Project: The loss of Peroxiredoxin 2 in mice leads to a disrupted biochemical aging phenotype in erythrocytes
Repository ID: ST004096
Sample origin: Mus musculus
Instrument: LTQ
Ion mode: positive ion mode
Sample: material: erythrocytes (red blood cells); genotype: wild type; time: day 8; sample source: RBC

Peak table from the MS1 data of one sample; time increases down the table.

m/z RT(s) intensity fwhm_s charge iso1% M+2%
258.1 365 7.6e3 2 - - -
811.5 365 5.5e4 4 - - -
490.3 365 2.1e4 6 - - -
386.4 365 1.7e4 22 - - -
778.5 365 1.4e4 7 - - -
570.3 365 1.3e4 4 - - -
865.4 365 1.2e4 10 - - -
684.1 365 1.2e4 7 - - -
228.1 365 1.2e4 8 - - -
903.1 365 1.2e4 4 - - -
423.5 365 1.2e4 5 - - -
859.6 365 1.1e4 6 - - -
755.5 365 1.0e4 2 - - -
550.1 365 8.1e3 2 - - -
824.8 366 4.2e4 4 - - -
468.0 366 3.7e4 3 - - -
875.6 366 2.6e4 3 - - -
338.1 366 2.2e4 2 - - -
771.4 366 2.1e4 3 - - -
775.4 366 1.9e4 6 - - -
427.0 366 1.9e4 6 - - -
721.0 366 1.7e4 2 - - -
346.1 366 1.7e4 2 - - -
861.2 366 1.6e4 3 - - -
716.4 366 1.5e4 7 - - -
509.7 366 1.5e4 4 - - -
526.4 366 1.3e4 2 - - -
582.3 366 1.3e4 4 - - -
890.5 366 1.3e4 4 - - -
372.2 366 1.3e4 6 - - -
610.1 366 1.3e4 5 - - -
239.2 366 1.2e4 9 - - -
374.3 366 1.2e4 5 - - -
380.3 366 1.1e4 4 - - -
134.2 366 9.6e3 5 - - -
573.8 366 7.4e3 2 - - -
425.4 366 5.2e4 2 - - -
818.5 366 4.9e4 4 - - -
390.5 366 4.6e4 4 - - -
130.2 366 4.1e4 9 - - -
431.3 366 3.5e4 3 - - -
897.3 366 2.4e4 3 1 66 -
842.5 366 2.3e4 2 - - -
770.4 366 2.3e4 9 - - -
844.5 366 2.0e4 3 - - -
266.2 366 1.6e4 1 - - -
439.4 366 1.5e4 3 - - -
519.5 366 1.4e4 4 - - -
342.4 366 1.4e4 5 - - -
853.8 366 1.3e4 2 - - -
315.1 366 1.3e4 3 - - -
583.4 366 1.3e4 2 - - -
685.3 366 1.2e4 4 - - -
924.3 366 9.7e3 4 - - -
174.2 366 6.0e4 2 - - -
848.8 366 2.6e4 3 - - -
467.3 366 1.7e4 2 - - -
387.4 366 1.6e4 4 - - -
282.4 366 1.6e4 3 - - -
913.0 366 1.5e4 1 - - -
315.6 366 1.4e4 6 - - -
480.3 366 1.1e4 5 - - -
448.2 366 1.1e4 4 - - -
591.5 366 1.0e4 4 - - -
116.2 366 9.3e3 4 - - -
522.3 366 8.6e3 4 - - -
776.4 367 2.5e4 6 1 66 -
434.5 367 2.5e4 3 - - -
495.5 367 2.3e4 4 - - -
817.6 367 2.3e4 5 - - -
317.5 367 2.1e4 4 - - -
538.2 367 2.1e4 4 - - -
322.4 367 2.1e4 3 - - -
791.6 367 1.9e4 3 - - -
840.7 367 1.7e4 4 - - -
888.9 367 1.6e4 2 - - -
732.7 367 1.2e4 5 - - -
923.6 367 1.2e4 3 - - -
543.3 367 1.1e4 3 - - -
870.6 367 1.0e4 3 - - -
546.1 367 1.0e4 6 - - -
548.2 367 9.6e3 7 - - -
960.2 367 9.0e3 1 - - -
128.2 367 8.4e3 8 - - -
681.4 367 6.3e4 2 - - -
608.2 367 3.9e4 4 - - -
774.4 367 3.2e4 7 - - -
306.1 367 2.6e4 4 - - -
901.6 367 2.4e4 3 1 46 -
895.3 367 2.3e4 3 - - -
843.1 367 2.2e4 6 - - -
314.4 367 2.2e4 4 - - -
337.8 367 2.1e4 4 - - -
232.9 367 2.0e4 3 - - -
551.0 367 1.6e4 1 - - -
367.1 367 1.6e4 4 - - -
530.4 367 1.6e4 3 - - -
378.3 367 1.5e4 7 - - -
540.4 367 1.4e4 3 - - -
501.4 367 1.4e4 3 - - -
